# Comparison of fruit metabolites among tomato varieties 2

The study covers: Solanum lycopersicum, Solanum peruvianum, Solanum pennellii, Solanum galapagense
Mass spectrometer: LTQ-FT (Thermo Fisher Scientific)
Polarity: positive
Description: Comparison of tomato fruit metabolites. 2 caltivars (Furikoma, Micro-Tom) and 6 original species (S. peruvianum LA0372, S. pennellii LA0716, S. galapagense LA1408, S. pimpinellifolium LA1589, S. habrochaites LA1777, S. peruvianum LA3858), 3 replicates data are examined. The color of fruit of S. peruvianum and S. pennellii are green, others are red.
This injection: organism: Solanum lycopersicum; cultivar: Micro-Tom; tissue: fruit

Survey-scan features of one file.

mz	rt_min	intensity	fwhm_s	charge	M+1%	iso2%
235.181	44.42	6.0e5	8	-	-	-
236.184	44.51	9.5e4	37	-	-	-
235.181	44.73	6.9e5	28	-	-	-
377.042	44.76	9.7e4	54	-	-	-
235.181	45.25	6.6e5	61	1	14	-
235.181	45.48	6.2e5	7	-	-	-
377.043	45.62	9.0e4	125	-	-	-
758.573	45.65	6.1e5	301	1	45	10
236.184	45.65	9.3e4	22	-	-	-
590.430	45.68	1.0e5	17	1	35	-
546.402	45.87	1.8e5	16	1	28	-
236.184	46.00	9.4e4	32	-	-	-
502.375	46.08	1.8e5	17	1	21	-
458.349	46.19	1.7e5	19	1	21	-
414.323	46.32	1.1e5	17	1	25	-
236.184	46.32	9.1e4	8	-	-	-
756.560	46.34	1.4e5	332	-	-	-
235.181	46.40	6.5e5	8	-	-	-
236.184	46.48	9.8e4	33	-	-	-
235.181	46.68	6.8e5	64	-	-	-
717.530	46.76	2.4e5	160	-	-	-
235.181	47.02	7.0e5	11	1	13	-
716.526	47.05	5.9e5	168	-	-	-
236.184	47.12	9.7e4	8	-	-	-
235.181	47.25	7.2e5	29	-	-	-
740.526	47.45	5.7e5	107	-	-	-
741.531	47.76	2.3e5	106	-	-	-
235.181	47.81	6.7e5	8	-	-	-
235.181	48.05	5.9e5	6	1	12	-
235.181	48.13	6.9e5	58	1	10	-
235.181	48.28	5.9e5	8	1	15	-
235.181	48.64	6.4e5	21	1	13	-
236.184	48.86	9.1e4	18	-	-	-
380.035	49.08	1.5e5	7	-	-	-
235.181	49.14	7.1e5	34	1	12	-
738.510	49.42	1.4e5	76	1	38	-
236.185	49.48	9.0e4	10	-	-	-
377.043	49.57	8.1e4	16	-	-	-
235.181	49.60	7.2e5	29	1	14	-
379.040	49.60	9.0e4	253	-	-	-
380.034	49.69	1.5e5	9	-	-	-
235.181	49.72	6.8e5	27	-	-	-
236.184	49.96	9.0e4	11	-	-	-
236.185	50.08	8.4e4	11	-	-	-
377.042	50.23	8.7e4	64	-	-	-
379.039	50.23	8.5e4	28	-	-	-
235.181	50.35	6.2e5	9	1	1	-
236.184	50.35	8.9e4	6	-	-	-
380.034	50.76	1.4e5	7	-	-	-
235.181	50.79	6.9e5	72	1	14	1
380.034	51.00	1.4e5	7	-	-	-
377.042	51.09	8.5e4	89	-	-	-
235.181	51.15	7.3e5	24	-	-	-
380.033	51.15	1.9e5	74	-	-	-
379.039	51.15	9.6e4	123	-	-	-
714.510	51.39	1.3e5	82	-	-	-
235.181	51.51	6.4e5	21	1	14	-
236.184	51.63	8.9e4	7	-	-	-
236.184	51.78	8.3e4	5	-	-	-
236.184	51.87	8.0e4	13	-	-	-
236.184	51.93	9.4e4	16	-	-	-
377.043	51.93	8.3e4	14	-	-	-
780.558	52.08	2.3e5	106	-	-	-
235.181	52.17	6.6e5	9	1	14	-
781.561	52.17	1.2e5	110	-	-	-
380.034	52.23	1.6e5	7	-	-	-
235.181	52.38	7.0e5	54	1	13	-
236.185	52.50	8.6e4	7	-	-	-
377.042	52.62	8.7e4	18	-	-	-
236.184	52.68	9.2e4	76	-	-	-
235.181	52.77	6.0e5	9	-	-	-
380.034	52.83	1.5e5	9	-	-	-
235.181	52.95	6.0e5	7	-	-	-
235.181	53.11	6.2e5	9	-	-	-
235.181	53.17	6.8e5	84	-	-	-
235.181	53.74	6.3e5	12	-	-	-
1123.685	53.81	1.5e5	198	1	68	-
380.034	53.81	1.3e5	8	-	-	-
379.039	53.93	1.1e5	100	1	7	-
377.042	54.09	8.0e4	47	-	-	-
235.181	54.12	6.5e5	24	1	14	-
714.553	54.76	3.4e5	28	1	42	8
235.181	54.82	6.0e5	8	1	17	-
235.181	55.02	6.0e5	7	-	-	-
610.291	55.05	3.7e5	11	1	40	-
378.036	55.08	1.2e6	12	1	12	24
609.282	55.11	1.8e6	8	1	20	8
376.039	55.11	1.1e6	14	1	14	13
235.181	55.11	8.9e5	53	1	11	-
810.921	55.11	7.6e5	20	-	-	-
610.285	55.11	6.4e5	6	1	23	-
540.615	55.11	3.4e5	12	3	85	-
610.274	55.11	9.7e4	8	1	12	-
235.181	55.13	7.9e5	10	1	13	-
311.995	55.13	1.5e5	6	-	-	-
609.288	55.16	9.7e5	6	1	38	15
310.000	55.23	4.2e5	6	1	20	-
308.001	55.26	6.5e5	15	-	-	-
235.181	55.29	4.5e5	15	-	-	-
609.288	55.36	8.5e5	6	1	39	-
810.429	55.36	5.5e5	6	2	86	-
311.997	55.36	1.4e5	6	-	-	-
810.419	55.41	9.8e5	73	1	43	2
308.001	55.41	8.3e5	50	1	8	88
311.996	55.41	2.1e5	47	-	-	-
309.005	55.41	9.4e4	59	1	11	9
267.951	55.41	8.0e4	23	-	-	-
235.181	55.51	2.7e5	15	-	-	-
310.000	55.69	3.1e5	8	-	-	-
235.181	55.93	2.3e5	30	-	-	-
235.181	56.00	2.1e5	6	-	-	-
610.291	56.06	2.4e5	6	-	-	-
309.998	56.11	4.3e5	38	-	-	-
610.287	56.14	3.1e5	55	-	-	-
235.181	56.24	2.4e5	30	1	12	-
609.288	56.61	6.2e5	8	1	37	-
310.000	56.61	2.8e5	6	-	-	-
235.182	56.61	1.4e5	6	-	-	-
311.997	56.61	8.8e4	8	-	-	-
609.288	56.77	7.1e5	8	1	39	-
810.929	56.77	4.1e5	13	2	52	-
308.003	56.77	3.3e5	10	-	-	-
310.000	56.77	3.3e5	10	-	-	-
311.997	56.77	1.0e5	10	-	-	-
